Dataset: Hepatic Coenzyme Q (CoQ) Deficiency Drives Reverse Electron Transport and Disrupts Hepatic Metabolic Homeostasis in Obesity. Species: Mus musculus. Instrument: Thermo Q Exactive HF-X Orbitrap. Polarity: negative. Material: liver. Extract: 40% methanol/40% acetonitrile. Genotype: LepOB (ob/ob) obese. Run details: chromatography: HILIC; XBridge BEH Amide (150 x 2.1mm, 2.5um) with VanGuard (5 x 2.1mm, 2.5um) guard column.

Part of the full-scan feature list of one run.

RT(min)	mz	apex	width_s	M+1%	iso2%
1.26	124.040	2.8e4	5	-	-
1.26	722.513	2.7e4	5	-	-
1.28	145.077	1.7e5	10	-	-
1.28	142.051	1.3e5	13	-	-
1.28	714.510	1.1e5	5	42	-
1.28	179.065	1.0e5	9	-	-
1.28	431.244	8.8e4	4	-	-
1.28	846.619	7.8e4	6	-	-
1.28	742.540	7.5e4	4	-	-
1.28	820.600	5.9e4	5	-	-
1.28	299.259	4.6e4	7	-	-
1.28	379.177	4.3e4	9	-	-
1.28	212.003	3.6e4	9	-	-
1.28	196.025	3.5e4	22	-	-
1.28	213.186	2.6e4	5	-	-
1.30	148.907	1.7e5	15	-	-
1.30	244.807	1.3e5	23	-	-
1.30	499.307	1.2e5	5	-	-
1.30	246.805	1.2e5	22	11	33
1.30	269.212	1.2e5	5	-	-
1.30	229.181	1.0e5	16	-	-
1.30	295.228	9.6e4	5	-	-
1.30	485.327	7.2e4	5	28	-
1.30	171.139	6.8e4	18	-	-
1.30	271.228	4.8e4	7	-	-
1.30	185.155	3.4e4	14	-	-
1.30	241.181	3.3e4	5	-	-
1.30	313.239	3.1e4	9	-	-
1.30	317.212	2.9e4	6	-	-
1.30	221.082	1.8e4	5	-	-
1.32	501.322	2.0e5	6	28	-
1.32	316.042	1.6e5	6	13	33
1.32	496.274	1.2e5	4	-	-
1.32	180.877	8.8e4	12	-	-
1.32	173.119	4.7e4	15	-	-
1.32	182.875	3.5e4	10	-	-
1.32	209.118	3.2e4	8	-	-
1.32	183.103	2.5e4	24	-	-
1.32	515.268	2.4e4	10	-	-
1.32	169.087	2.4e4	17	-	-
1.32	96.977	2.3e4	32	-	-
1.32	185.082	1.8e4	21	-	-
1.32	252.080	1.6e4	13	-	-
1.34	76.970	1.3e5	19	-	-
1.34	119.035	1.0e5	108	-	-
1.34	137.927	9.3e4	5	-	-
1.34	132.982	7.8e4	15	-	-
1.34	80.965	5.6e4	13	-	-
1.34	126.905	5.1e4	12	-	-
1.34	205.036	5.1e4	15	-	-
1.34	414.985	5.1e4	13	-	-
1.34	206.013	5.0e4	8	-	-
1.34	283.029	4.3e4	13	-	-
1.34	532.981	3.9e4	8	-	-
1.34	112.986	3.4e4	17	-	-
1.34	224.993	3.1e4	17	-	-
1.34	84.009	3.1e4	10	-	-
1.34	202.988	3.0e4	14	-	-
1.34	241.012	2.4e4	8	-	-
1.34	159.103	2.3e4	15	-	-
1.34	239.997	2.2e4	8	-	-
1.34	345.207	1.8e4	12	-	-
1.34	241.145	1.7e4	10	-	-
1.34	157.051	1.6e4	31	-	-
1.34	290.971	1.6e4	13	-	-
1.36	121.030	1.9e5	19	-	-
1.36	234.976	1.6e5	38	6	44
1.36	256.996	9.9e4	33	-	-
1.36	456.995	9.4e4	13	13	-
1.36	202.027	9.0e4	15	-	-
1.36	154.948	7.9e4	34	-	-
1.36	332.982	7.0e4	13	-	-
1.36	196.995	5.7e4	21	-	-
1.36	158.939	5.0e4	13	-	-
1.36	83.025	4.6e4	16	-	-
1.36	359.015	4.6e4	12	-	-
1.36	117.929	4.1e4	14	-	-
1.36	140.986	3.9e4	14	-	-
1.36	173.958	3.9e4	29	-	-
1.36	232.979	3.8e4	19	-	-
1.36	134.837	3.3e4	10	-	-
1.36	132.840	3.1e4	31	-	-
1.36	432.886	2.6e4	8	-	-
1.36	114.936	2.6e4	23	-	-
1.36	378.985	2.5e4	9	-	-
1.36	219.999	2.3e4	14	-	-
1.36	118.041	2.0e4	13	-	-
1.36	120.017	2.0e4	33	-	-
1.36	96.970	1.8e4	14	-	-
1.36	302.999	1.7e4	14	-	-
1.39	156.991	1.3e5	37	-	-
1.39	137.927	1.2e5	19	-	-
1.39	179.038	8.6e4	31	-	-
1.39	239.970	4.6e4	18	-	-
1.39	161.884	3.9e4	40	-	-
1.39	226.802	3.4e4	26	-	-
1.39	216.946	3.0e4	28	-	-
1.39	236.992	2.5e4	18	-	-
1.39	217.178	2.5e4	13	-	-
1.39	216.827	2.1e4	11	-	-
1.39	99.926	2.1e4	29	-	-
1.39	241.968	2.1e4	24	-	-
1.39	156.873	2.0e4	5	-	-
1.39	217.121	2.0e4	12	-	-
1.39	614.985	1.8e4	10	-	-
1.39	141.078	1.7e4	15	-	-
1.39	257.768	1.6e4	18	-	-
1.41	217.061	5.4e4	15	-	-
1.41	141.047	4.5e4	15	-	-
1.41	143.071	3.3e4	25	-	-
1.41	183.913	2.5e4	21	-	-
1.41	195.051	2.0e4	15	-	-
1.41	178.986	1.8e4	15	-	-
1.41	132.784	1.6e4	18	-	-
1.43	115.921	8.0e4	21	-	-
1.43	103.040	6.6e4	21	-	-
1.43	115.040	5.3e4	25	-	-
1.43	124.992	4.0e4	14	-	-
1.43	130.944	2.0e4	18	-	-
1.43	217.119	1.8e4	10	-	-
1.43	114.936	1.6e4	14	-	-
1.45	381.009	1.0e5	25	-	-
1.45	129.056	7.0e4	27	-	-
1.45	221.038	3.9e4	25	-	-
1.47	189.008	8.0e4	18	-	-
1.47	224.804	6.1e4	22	-	-
1.47	300.010	5.6e4	16	-	-
1.47	338.999	4.9e4	33	20	-
1.47	463.012	2.9e4	17	-	-
1.47	421.002	2.7e4	23	-	-
1.47	138.020	2.5e4	36	-	-
1.47	167.072	1.5e4	18	-	-
1.49	114.921	1.7e5	29	-	-
1.49	114.920	1.2e5	29	-	-
1.49	137.918	8.9e4	30	-	-
1.49	134.894	3.7e4	22	-	-
1.49	398.101	3.4e4	6	-	-
1.49	412.117	3.3e4	6	-	-
1.49	134.838	2.6e4	23	-	-
1.49	253.773	2.5e4	21	-	-
1.49	248.848	2.1e4	28	-	-
1.49	86.000	2.0e4	45	-	-
1.49	706.637	1.7e4	18	-	-
1.49	681.560	1.6e4	21	-	-
1.49	100.904	1.6e4	27	-	-
1.51	160.908	1.0e5	29	-	-
1.51	166.908	2.1e4	30	-	-
1.51	725.538	1.9e4	14	-	-
1.51	100.905	1.7e4	27	-	-
1.51	596.288	1.7e4	5	-	-
1.53	139.916	3.8e4	28	-	-
1.58	236.759	4.2e4	25	-	-
1.60	270.850	4.0e4	29	-	-
1.60	216.924	2.8e4	27	-	-
1.60	255.771	2.8e4	19	-	-
1.62	232.764	2.0e5	21	-	-
1.62	230.766	1.3e5	23	-	-
1.62	234.762	1.2e5	21	-	-
1.62	268.851	4.8e4	29	-	-
1.62	199.824	3.9e4	24	-	-
1.62	163.882	3.6e4	49	-	-
1.62	108.996	3.1e4	29	-	-
1.62	181.960	1.9e4	41	-	-
1.64	201.822	6.9e4	13	-	-
1.64	276.714	2.2e4	17	-	-
1.64	217.063	1.5e4	8	-	-
1.67	202.860	1.4e5	15	-	-
1.67	200.862	1.0e5	15	-	-
1.67	240.964	2.1e4	17	-	-
1.67	203.820	1.7e4	18	-	-
1.69	223.020	1.7e5	30	-	-
1.69	278.712	2.3e4	14	-	-
1.69	206.943	1.9e4	16	-	-
1.71	138.965	5.9e4	53	-	-
1.73	149.945	1.6e5	37	-	-
1.73	105.955	9.7e4	69	-	-
1.73	417.322	6.3e4	29	28	-
1.73	352.213	2.3e4	25	-	-
1.73	123.020	1.5e4	38	-	-
1.76	76.970	1.4e5	14	-	-
1.76	236.879	3.5e4	14	-	-
1.76	163.088	3.2e4	16	-	-
1.76	137.072	2.8e4	16	-	-
1.76	313.079	2.5e4	16	-	-
1.76	149.072	1.9e4	15	-	-
1.76	221.105	1.7e4	29	-	-
1.78	233.030	1.6e5	15	-	-
1.78	99.006	1.5e5	33	-	-
1.78	82.030	1.1e5	83	-	-
1.78	123.057	8.7e4	17	-	-
1.78	249.841	8.5e4	18	-	-
1.78	181.010	8.2e4	16	-	-
1.78	176.984	7.9e4	12	-	-
1.78	305.023	5.5e4	25	-	-
1.78	273.886	4.8e4	16	-	-
1.78	238.878	2.5e4	16	-	-
1.78	127.999	1.8e4	6	-	-
1.78	81.046	1.8e4	12	-	-
1.78	168.030	1.7e4	22	-	-
1.81	149.109	1.5e5	14	10	-
